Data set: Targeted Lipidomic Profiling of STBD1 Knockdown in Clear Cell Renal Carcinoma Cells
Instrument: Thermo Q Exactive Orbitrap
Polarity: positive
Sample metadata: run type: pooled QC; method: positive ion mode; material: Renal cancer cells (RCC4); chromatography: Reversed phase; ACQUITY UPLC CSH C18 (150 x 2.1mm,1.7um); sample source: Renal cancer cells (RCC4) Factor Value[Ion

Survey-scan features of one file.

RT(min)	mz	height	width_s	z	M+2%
11.23	649.517	4.4e5	8	1	-
11.23	780.591	4.0e5	23	1	-
11.23	666.580	3.3e5	8	1	-
11.23	1116.778	3.1e5	7	1	-
11.23	824.615	3.1e5	13	1	-
11.23	630.619	2.9e5	7	1	-
11.23	406.329	2.9e5	303	-	-
11.23	732.746	2.5e5	34	1	-
11.23	866.665	2.2e5	20	1	16
11.23	1470.942	1.8e5	6	1	-
11.23	629.513	1.8e5	10	1	-
11.23	850.630	1.4e5	10	-	-
11.23	648.630	1.4e5	7	-	-
11.23	1492.925	1.4e5	6	1	-
11.23	1224.758	9.8e4	7	1	-
11.23	1214.730	9.6e4	7	-	-
11.23	644.599	8.7e4	8	-	-
11.23	626.588	8.3e4	8	-	-
11.23	627.537	8.3e4	7	-	-
11.23	665.492	8.1e4	7	-	-
11.23	835.667	7.8e4	18	1	-
11.23	821.618	6.5e4	6	-	-
11.23	870.634	6.3e4	24	1	-
11.23	972.736	5.9e4	7	-	-
11.23	644.562	4.5e4	8	-	-
11.26	794.604	6.0e5	11	1	-
11.26	754.575	5.2e5	10	1	-
11.26	828.649	4.9e5	15	1	-
11.26	776.558	1.1e5	10	-	-
11.26	660.677	1.0e5	8	1	-
11.26	675.534	7.8e4	8	-	-
11.26	856.664	7.6e4	6	-	-
11.26	888.646	6.8e4	15	-	-
11.26	892.603	5.7e4	13	-	-
11.28	806.648	6.8e5	6	1	-
11.28	1130.755	5.4e5	6	1	24
11.28	1108.773	4.1e5	6	1	22
11.28	784.667	2.1e5	6	1	-
11.28	536.614	1.9e5	8	-	-
11.28	776.772	1.0e5	40	1	-
11.28	622.614	8.2e4	6	-	-
11.28	413.266	6.6e4	39	-	-
11.28	862.592	4.7e4	11	1	-
11.28	403.913	3.9e4	16	-	-
11.28	293.211	3.7e4	27	-	-
11.31	758.651	3.0e5	6	1	-
11.31	717.565	2.1e5	13	-	-
11.31	1267.864	1.6e5	8	1	-
11.31	660.591	8.0e4	8	-	-
11.31	1290.848	7.1e4	6	-	-
11.31	713.613	5.6e4	8	-	-
11.31	848.619	5.1e4	6	-	-
11.31	734.754	3.7e4	15	-	-
11.34	828.589	2.6e5	8	1	-
11.34	731.715	1.9e5	8	1	-
11.34	850.572	1.6e5	8	1	-
11.34	649.539	1.3e5	6	-	-
11.34	713.703	6.7e4	8	-	-
11.34	715.719	5.0e4	5	-	-
11.36	691.528	5.1e5	6	1	-
11.36	899.739	1.7e5	8	1	-
11.36	686.573	1.5e5	6	1	-
11.36	602.549	1.3e5	6	-	-
11.36	690.602	1.3e5	6	1	-
11.36	707.501	1.2e5	6	-	-
11.36	822.600	5.7e4	6	-	-
11.36	454.233	4.5e4	26	-	-
11.36	960.735	4.2e4	6	-	-
11.39	838.591	1.4e5	14	1	-
11.39	701.570	7.1e4	6	-	-
11.39	294.952	5.8e4	24	-	-
11.39	686.440	5.5e4	40	-	-
11.39	681.688	5.2e4	15	-	-
11.42	796.665	2.6e5	6	1	-
11.42	618.580	2.2e5	8	-	-
11.42	778.655	1.6e5	9	-	-
11.42	783.610	7.8e4	14	-	-
11.44	704.559	7.3e5	9	1	-
11.44	850.670	7.1e5	13	1	16
11.44	1156.770	2.6e5	8	1	-
11.44	864.607	2.0e5	13	1	-
11.44	1135.792	1.9e5	5	-	-
11.44	812.594	1.7e5	11	-	-
11.44	854.578	7.3e4	13	1	-
11.47	611.562	3.1e5	6	-	-
11.47	792.633	2.8e5	8	-	-
11.47	799.249	2.6e5	8	1	78
11.47	636.641	2.0e5	6	-	-
11.47	822.635	1.9e5	20	-	-
11.47	726.540	1.4e5	9	-	-
11.47	859.808	9.6e4	11	-	-
11.47	535.942	9.1e4	13	-	-
11.47	281.247	8.1e4	11	-	-
11.47	854.664	7.0e4	14	-	-
11.47	237.221	6.9e4	14	-	-
11.47	229.143	5.5e4	36	-	-
11.47	438.196	5.1e4	14	-	-
11.49	759.294	7.4e5	6	-	-
11.49	503.108	5.1e5	6	1	-
11.49	743.197	4.2e5	6	1	38
